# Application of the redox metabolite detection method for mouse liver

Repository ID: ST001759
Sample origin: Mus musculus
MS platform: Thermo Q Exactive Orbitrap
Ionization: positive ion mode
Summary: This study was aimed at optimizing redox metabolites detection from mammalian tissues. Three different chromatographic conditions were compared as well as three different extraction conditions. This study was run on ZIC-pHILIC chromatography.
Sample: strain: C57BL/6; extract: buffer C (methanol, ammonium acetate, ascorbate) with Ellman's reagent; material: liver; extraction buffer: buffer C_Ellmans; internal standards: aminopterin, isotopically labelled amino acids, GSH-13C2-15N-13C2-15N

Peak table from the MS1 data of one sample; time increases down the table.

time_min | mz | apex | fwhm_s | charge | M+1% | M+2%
8.09 | 291.253 | 3.2e4 | 9 | - | - | -
8.09 | 168.123 | 3.0e4 | 36 | - | - | -
8.09 | 684.612 | 3.0e4 | 32 | - | - | -
8.09 | 238.967 | 2.9e4 | 8 | - | - | -
8.09 | 332.095 | 2.8e4 | 11 | - | - | -
8.12 | 274.187 | 1.7e5 | 18 | 1 | 16 | -
8.12 | 565.999 | 1.5e5 | 18 | 1 | 27 | -
8.12 | 183.149 | 1.4e5 | 27 | - | - | -
8.12 | 291.021 | 1.3e5 | 14 | - | - | -
8.12 | 339.264 | 1.3e5 | 140 | - | - | -
8.12 | 119.085 | 1.2e5 | 33 | - | - | -
8.12 | 275.124 | 7.6e4 | 14 | - | - | -
8.12 | 292.115 | 6.1e4 | 14 | - | - | -
8.12 | 203.103 | 5.8e4 | 21 | - | - | -
8.12 | 518.432 | 4.0e4 | 29 | - | - | -
8.12 | 244.190 | 3.5e4 | 39 | - | - | -
8.12 | 172.141 | 3.3e4 | 21 | - | - | -
8.12 | 186.185 | 3.2e4 | 30 | - | - | -
8.12 | 752.514 | 2.9e4 | 21 | - | - | -
8.12 | 521.013 | 2.6e4 | 8 | - | - | -
8.14 | 131.082 | 2.2e5 | 15 | - | - | -
8.14 | 183.162 | 1.5e5 | 32 | - | - | -
8.14 | 302.087 | 8.8e4 | 14 | - | - | -
8.14 | 274.110 | 7.8e4 | 14 | - | - | -
8.14 | 342.131 | 7.1e4 | 12 | - | - | -
8.14 | 173.021 | 6.5e4 | 15 | - | - | -
8.14 | 127.050 | 5.4e4 | 15 | - | - | -
8.14 | 496.340 | 5.2e4 | 6 | - | - | -
8.14 | 156.102 | 4.4e4 | 23 | - | - | -
8.14 | 151.112 | 4.2e4 | 48 | - | - | -
8.14 | 570.954 | 3.5e4 | 15 | - | - | -
8.14 | 143.107 | 3.5e4 | 134 | - | - | -
8.14 | 193.054 | 3.3e4 | 24 | - | - | -
8.14 | 289.273 | 3.3e4 | 33 | - | - | -
8.14 | 166.107 | 3.3e4 | 23 | - | - | -
8.14 | 489.361 | 2.9e4 | 12 | - | - | -
8.14 | 184.073 | 2.8e4 | 9 | - | - | -
8.14 | 400.305 | 2.8e4 | 27 | - | - | -
8.14 | 332.999 | 2.6e4 | 23 | - | - | -
8.17 | 334.186 | 2.1e5 | 12 | 1 | 24 | -
8.17 | 75.093 | 4.2e4 | 102 | - | - | -
8.17 | 364.136 | 4.1e4 | 24 | - | - | -
8.17 | 116.107 | 3.9e4 | 54 | - | - | -
8.17 | 452.394 | 2.2e4 | 11 | - | - | -
8.19 | 203.015 | 8.7e4 | 21 | - | - | -
8.19 | 246.181 | 5.3e4 | 15 | - | - | -
8.19 | 168.077 | 4.9e4 | 23 | - | - | -
8.19 | 203.139 | 4.6e4 | 27 | - | - | -
8.19 | 168.138 | 3.5e4 | 26 | - | - | -
8.19 | 405.300 | 3.2e4 | 14 | - | - | -
8.19 | 143.040 | 3.2e4 | 35 | - | - | -
8.19 | 577.413 | 3.1e4 | 21 | - | - | -
8.19 | 211.169 | 3.1e4 | 23 | - | - | -
8.19 | 204.098 | 3.0e4 | 15 | - | - | -
8.19 | 348.070 | 2.6e4 | 17 | - | - | -
8.19 | 127.075 | 2.5e4 | 17 | - | - | -
8.22 | 132.077 | 6.8e4 | 17 | - | - | -
8.25 | 118.082 | 3.4e4 | 9 | - | - | -
8.25 | 229.235 | 3.4e4 | 50 | - | - | -
8.25 | 147.076 | 3.1e4 | 21 | - | - | -
8.25 | 103.131 | 2.9e4 | 20 | - | - | -
8.25 | 247.227 | 2.2e4 | 18 | - | - | -
8.25 | 306.300 | 2.2e4 | 20 | - | - | -
8.27 | 596.077 | 2.5e5 | 15 | 1 | 25 | -
8.27 | 618.058 | 1.1e5 | 12 | - | - | -
8.27 | 270.120 | 4.1e4 | 18 | - | - | -
8.27 | 159.157 | 3.0e4 | 18 | - | - | -
8.30 | 854.159 | 1.3e5 | 12 | 1 | 26 | -
8.30 | 277.089 | 6.2e4 | 23 | - | - | -
8.30 | 666.132 | 4.9e4 | 9 | - | - | -
8.30 | 157.134 | 4.5e4 | 36 | - | - | -
8.30 | 183.102 | 3.6e4 | 27 | - | - | -
8.30 | 275.258 | 2.9e4 | 14 | - | - | -
8.30 | 155.154 | 2.4e4 | 12 | - | - | -
8.30 | 234.149 | 2.2e4 | 14 | - | - | -
8.32 | 87.044 | 1.9e5 | 18 | - | - | -
8.32 | 291.155 | 6.3e4 | 12 | - | - | -
8.35 | 118.082 | 5.5e4 | 14 | - | - | -
8.35 | 206.072 | 5.1e4 | 17 | - | - | -
8.35 | 272.113 | 4.8e4 | 15 | - | - | -
8.35 | 118.090 | 4.8e4 | 14 | - | - | -
8.35 | 144.928 | 4.6e4 | 15 | - | - | -
8.35 | 280.162 | 3.3e4 | 29 | - | - | -
8.35 | 255.009 | 3.0e4 | 21 | - | - | -
8.35 | 191.128 | 2.5e4 | 11 | - | - | -
8.37 | 128.954 | 2.4e5 | 17 | - | - | -
8.37 | 164.067 | 7.0e4 | 36 | - | - | -
8.37 | 414.006 | 6.0e4 | 11 | - | - | -
8.37 | 243.965 | 3.1e4 | 11 | - | - | -
8.37 | 169.122 | 3.0e4 | 12 | - | - | -
8.37 | 82.014 | 2.5e4 | 15 | - | - | -
8.37 | 126.091 | 2.4e4 | 11 | - | - | -
8.37 | 192.087 | 2.3e4 | 9 | - | - | -
8.37 | 180.160 | 2.3e4 | 9 | - | - | -
8.37 | 123.080 | 2.2e4 | 9 | - | - | -
8.40 | 186.160 | 5.8e4 | 50 | - | - | -
8.40 | 366.070 | 2.7e4 | 8 | - | - | -
8.42 | 178.107 | 1.1e5 | 20 | - | - | -
8.42 | 230.006 | 3.5e4 | 21 | - | - | -
8.42 | 332.170 | 3.4e4 | 9 | - | - | -
